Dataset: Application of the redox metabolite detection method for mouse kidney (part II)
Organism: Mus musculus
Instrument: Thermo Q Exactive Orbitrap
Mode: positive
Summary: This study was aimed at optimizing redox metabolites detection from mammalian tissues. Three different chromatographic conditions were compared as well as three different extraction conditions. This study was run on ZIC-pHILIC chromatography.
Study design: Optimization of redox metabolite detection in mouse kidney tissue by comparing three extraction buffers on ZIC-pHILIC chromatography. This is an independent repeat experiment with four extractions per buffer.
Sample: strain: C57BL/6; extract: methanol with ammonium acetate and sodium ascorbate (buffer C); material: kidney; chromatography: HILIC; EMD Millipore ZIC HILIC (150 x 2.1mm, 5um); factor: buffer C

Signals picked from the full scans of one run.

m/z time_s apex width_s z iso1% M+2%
75.026 403 1.3e5 19 - - -
301.046 403 1.2e5 25 - - -
187.071 403 1.0e5 24 - - -
187.108 405 4.0e5 22 - - -
404.153 405 3.5e5 13 - - -
451.007 405 3.2e5 18 - - -
379.238 405 2.8e5 96 - - -
274.128 405 2.3e5 13 - - -
220.118 405 2.2e5 18 - - -
230.113 405 1.8e5 15 - - -
264.053 405 1.7e5 15 - - -
352.124 405 1.4e5 18 - - -
340.187 405 1.4e5 16 - - -
213.084 405 1.2e5 21 - - -
466.981 405 9.5e4 16 - - -
205.118 405 8.5e4 13 - - -
285.200 405 7.8e4 22 - - -
267.058 406 3.2e5 15 - - -
308.124 406 3.1e5 15 - - -
196.044 406 2.8e5 27 - - -
319.186 406 2.5e5 15 - - -
319.222 406 2.1e5 15 - - -
246.095 406 1.8e5 24 - - -
209.059 406 1.5e5 25 - - -
306.118 406 1.2e5 16 - - -
187.058 406 1.2e5 24 - - -
459.197 406 1.1e5 16 - - -
294.181 406 1.1e5 19 - - -
190.972 406 1.1e5 19 - - -
299.100 406 9.9e4 18 - - -
264.180 406 9.8e4 15 - - -
154.050 406 9.6e4 15 - - -
358.198 406 9.4e4 56 - - -
328.186 406 9.2e4 10 - - -
340.972 406 8.0e4 18 - - -
182.048 408 4.6e5 16 - - -
283.127 408 2.5e5 18 - - -
436.342 408 2.1e5 71 - - -
425.213 408 1.6e5 16 - - -
176.038 408 1.5e5 41 - - -
231.134 408 1.5e5 16 - - -
367.143 408 1.4e5 18 - - -
382.171 408 1.3e5 22 - - -
352.142 408 1.2e5 16 - - -
317.111 408 1.1e5 15 - - -
301.175 408 1.0e5 22 - - -
416.373 408 9.8e4 43 - - -
180.069 408 8.1e4 15 - - -
282.119 409 1.2e6 22 - - -
282.083 409 9.2e5 15 1 11 -
239.139 409 7.5e5 101 - - -
197.004 409 2.0e5 19 - - -
389.031 409 1.2e5 13 - - -
158.027 409 1.2e5 24 - - -
155.107 409 1.2e5 87 - - -
492.404 409 9.2e4 80 - - -
153.041 411 1.1e6 19 1 7 -
204.134 411 9.6e5 19 1 12 -
146.027 411 6.9e5 87 - - -
175.023 411 3.9e5 16 - - -
195.051 411 3.6e5 34 - - -
631.123 411 3.2e5 10 1 27 -
358.186 411 1.8e5 16 - - -
160.133 411 1.6e5 44 - - -
412.983 411 1.4e5 18 - - -
227.139 411 1.4e5 22 - - -
190.012 411 1.2e5 18 - - -
272.160 411 9.8e4 15 - - -
317.170 411 8.8e4 58 - - -
172.169 411 8.1e4 34 - - -
188.128 412 8.4e5 21 1 9 -
273.052 412 7.1e5 13 - - -
289.025 412 2.3e5 15 - - -
292.175 412 2.0e5 30 - - -
198.099 412 1.8e5 22 - - -
351.007 412 1.7e5 13 - - -
357.213 412 1.7e5 22 - - -
216.030 412 1.6e5 19 - - -
188.103 412 1.1e5 21 - - -
165.091 412 9.9e4 16 - - -
254.969 412 8.6e4 13 - - -
257.074 414 6.3e5 24 - - -
185.165 414 1.6e5 30 - - -
160.097 415 1.2e6 21 1 8 -
244.111 415 4.5e5 22 - - -
176.992 417 1.0e6 18 - - -
352.977 417 1.5e5 13 - - -
103.956 417 1.4e5 82 - - -
240.142 417 1.3e5 87 - - -
344.229 417 1.1e5 12 - - -
217.082 417 8.8e4 15 - - -
74.024 417 8.2e4 15 - - -
198.974 418 4.5e5 19 - - -
200.068 418 3.8e5 19 - - -
81.044 418 1.8e5 16 - - -
98.984 418 1.6e5 25 - - -
220.129 418 1.3e5 21 - - -
538.163 418 9.6e4 56 - - -
175.071 420 9.1e5 18 - - -
172.037 420 7.5e5 16 - - -
